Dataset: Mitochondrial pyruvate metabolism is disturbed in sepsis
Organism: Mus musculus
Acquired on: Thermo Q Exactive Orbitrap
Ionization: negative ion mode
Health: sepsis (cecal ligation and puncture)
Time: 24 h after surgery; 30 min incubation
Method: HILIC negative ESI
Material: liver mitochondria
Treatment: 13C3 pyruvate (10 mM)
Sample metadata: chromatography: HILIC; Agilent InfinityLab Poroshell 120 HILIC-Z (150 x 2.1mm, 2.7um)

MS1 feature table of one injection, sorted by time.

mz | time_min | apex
207.955 | 15.69 | 5.1e5
130.944 | 15.76 | 1.1e7
121.029 | 15.76 | 4.2e6
286.237 | 15.76 | 6.0e5
115.040 | 15.77 | 4.7e6
125.061 | 15.77 | 2.8e6
226.071 | 15.77 | 2.1e6
147.030 | 15.77 | 1.3e6
141.017 | 15.78 | 1.3e7
116.928 | 15.80 | 1.5e7
161.009 | 15.84 | 5.1e5
173.009 | 15.85 | 4.4e6
263.139 | 15.86 | 2.2e6
129.019 | 15.86 | 2.1e6
155.002 | 15.86 | 4.6e6
99.081 | 15.90 | 8.5e5
426.020 | 15.91 | 4.2e6
101.061 | 15.93 | 9.2e5
141.017 | 15.97 | 1.1e7
130.944 | 15.98 | 1.1e7
156.103 | 15.98 | 6.0e6
154.087 | 15.98 | 2.0e6
147.030 | 15.98 | 1.3e6
305.043 | 15.98 | 8.3e5
147.030 | 16.06 | 1.3e6
742.066 | 16.10 | 1.3e6
212.074 | 16.11 | 1.6e7
212.074 | 16.15 | 1.5e7
157.087 | 16.15 | 1.0e7
159.102 | 16.15 | 7.7e6
130.944 | 16.17 | 1.1e7
131.071 | 16.20 | 2.0e6
157.087 | 16.21 | 1.4e7
159.102 | 16.21 | 1.3e7
298.068 | 16.21 | 3.7e6
320.050 | 16.21 | 5.2e5
130.944 | 16.23 | 9.6e6
155.071 | 16.24 | 1.2e7
268.118 | 16.24 | 2.9e6
90.019 | 16.27 | 8.4e6
130.944 | 16.28 | 1.1e7
172.098 | 16.28 | 7.7e6
130.944 | 16.30 | 1.2e7
100.933 | 16.30 | 7.7e6
147.030 | 16.30 | 1.3e6
157.087 | 16.38 | 1.3e7
130.944 | 16.42 | 1.2e7
175.061 | 16.42 | 1.0e7
270.133 | 16.42 | 2.9e6
157.087 | 16.46 | 1.6e7
258.133 | 16.46 | 1.7e6
193.026 | 16.48 | 1.7e6
195.032 | 16.51 | 1.3e6
151.040 | 16.51 | 6.5e5
369.274 | 16.51 | 4.9e5
155.071 | 16.52 | 1.4e7
288.180 | 16.52 | 3.1e6
198.113 | 16.52 | 1.4e6
147.030 | 16.53 | 1.2e6
196.036 | 16.55 | 2.9e6
156.103 | 16.57 | 5.8e6
111.081 | 16.58 | 5.3e6
115.040 | 16.59 | 6.1e6
196.036 | 16.60 | 4.2e6
194.029 | 16.60 | 2.9e6
195.033 | 16.61 | 4.4e6
193.026 | 16.63 | 1.1e7
197.039 | 16.63 | 4.5e6
159.030 | 16.65 | 1.1e7
141.017 | 16.65 | 1.0e7
111.009 | 16.65 | 2.2e6
158.090 | 16.65 | 1.7e6
224.128 | 16.68 | 2.7e6
116.928 | 16.70 | 1.5e7
241.105 | 16.71 | 5.7e5
125.024 | 16.80 | 9.1e5
97.029 | 16.80 | 1.3e6
160.033 | 16.80 | 6.5e5
130.944 | 16.83 | 1.1e7
115.040 | 16.85 | 5.3e6
147.030 | 16.93 | 1.2e6
147.030 | 16.96 | 1.2e6
129.056 | 17.03 | 9.2e6
147.030 | 17.03 | 1.1e6
130.944 | 17.04 | 1.1e7
161.045 | 17.04 | 4.7e6
142.123 | 17.04 | 1.4e6
129.056 | 17.10 | 1.1e7
287.087 | 17.10 | 5.1e5
284.112 | 17.11 | 7.2e5
130.944 | 17.13 | 1.1e7
129.056 | 17.13 | 1.0e7
305.043 | 17.21 | 1.4e6
130.944 | 17.23 | 1.1e7
145.087 | 17.24 | 7.7e6
144.066 | 17.24 | 5.8e6
116.928 | 17.26 | 1.5e7
130.944 | 17.28 | 1.2e7
147.030 | 17.28 | 1.1e6
226.069 | 17.28 | 6.2e5
175.097 | 17.32 | 4.3e6
100.933 | 17.43 | 7.4e6
170.082 | 17.43 | 7.1e6
286.128 | 17.43 | 1.2e6
147.030 | 17.43 | 1.1e6
352.156 | 17.46 | 1.8e6
129.056 | 17.48 | 1.2e7
165.019 | 17.52 | 9.1e5
282.097 | 17.57 | 6.3e5
129.056 | 17.58 | 1.1e7
145.087 | 17.60 | 9.5e6
116.928 | 17.61 | 1.4e7
129.056 | 17.61 | 1.3e7
130.944 | 17.61 | 1.2e7
100.933 | 17.61 | 7.8e6
141.017 | 17.62 | 1.2e7
129.056 | 17.63 | 1.3e7
141.017 | 17.67 | 1.2e7
175.097 | 17.73 | 5.7e6
129.056 | 17.75 | 1.5e7
187.097 | 17.76 | 3.9e6
143.107 | 17.76 | 3.1e6
274.165 | 17.76 | 1.0e6
147.030 | 17.78 | 1.1e6
130.944 | 17.79 | 1.1e7
116.921 | 17.79 | 3.1e6
286.164 | 17.79 | 2.3e6
167.035 | 17.79 | 1.0e6
141.017 | 17.80 | 1.3e7
159.066 | 17.80 | 1.4e6
182.118 | 17.82 | 1.3e6
141.017 | 17.88 | 1.4e7
129.055 | 17.92 | 1.2e7
157.050 | 17.92 | 1.6e6
147.030 | 17.92 | 1.2e6
128.108 | 17.99 | 6.7e5
141.019 | 18.01 | 5.2e5
205.035 | 18.03 | 5.7e5
116.928 | 18.07 | 1.4e7
141.017 | 18.11 | 1.5e7
130.944 | 18.12 | 1.1e7
243.170 | 18.12 | 4.0e6
116.928 | 18.15 | 1.3e7
147.030 | 18.17 | 1.1e6
130.944 | 18.19 | 1.1e7
147.030 | 18.20 | 1.1e6
116.928 | 18.23 | 1.4e7
90.019 | 18.31 | 6.6e6
141.017 | 18.39 | 1.5e7
116.928 | 18.44 | 1.5e7
130.944 | 18.44 | 1.1e7
161.045 | 18.44 | 4.5e6
137.024 | 18.44 | 1.2e6
147.030 | 18.44 | 1.1e6
195.150 | 18.44 | 5.4e5
90.019 | 18.46 | 6.7e6
147.030 | 18.53 | 1.1e6
426.020 | 18.54 | 1.1e6
116.928 | 18.56 | 1.4e7
130.944 | 18.57 | 1.1e7
147.030 | 18.66 | 1.2e6
154.051 | 18.66 | 9.5e5
116.928 | 18.69 | 1.4e7
130.944 | 18.71 | 1.1e7
147.030 | 18.75 | 1.2e6
99.006 | 18.76 | 4.9e5
147.030 | 18.78 | 1.1e6
113.022 | 18.82 | 1.1e6
130.944 | 18.83 | 1.2e7
155.002 | 18.84 | 5.5e6
116.928 | 18.87 | 1.5e7
161.045 | 18.88 | 5.1e6
147.030 | 18.88 | 1.4e6
272.070 | 18.88 | 6.1e5
116.928 | 18.90 | 1.4e7
130.944 | 18.95 | 1.2e7
212.092 | 18.95 | 1.1e6
147.030 | 18.99 | 1.2e6
116.928 | 19.00 | 1.4e7
147.030 | 19.03 | 1.3e6
116.928 | 19.06 | 1.4e7
260.149 | 19.06 | 1.1e6
178.087 | 19.07 | 1.2e6
492.131 | 19.10 | 1.0e6
116.928 | 19.11 | 1.5e7
141.017 | 19.15 | 1.5e7
186.973 | 19.19 | 5.8e5
296.185 | 19.24 | 5.6e5
141.017 | 19.25 | 1.4e7
130.944 | 19.26 | 1.2e7
116.928 | 19.27 | 1.5e7
147.030 | 19.27 | 1.3e6
141.017 | 19.31 | 1.4e7
147.030 | 19.34 | 1.3e6
116.928 | 19.36 | 1.3e7
169.062 | 19.37 | 8.7e5
116.928 | 19.39 | 1.4e7
171.066 | 19.39 | 4.0e6
147.030 | 19.39 | 1.2e6
285.180 | 19.39 | 5.1e5
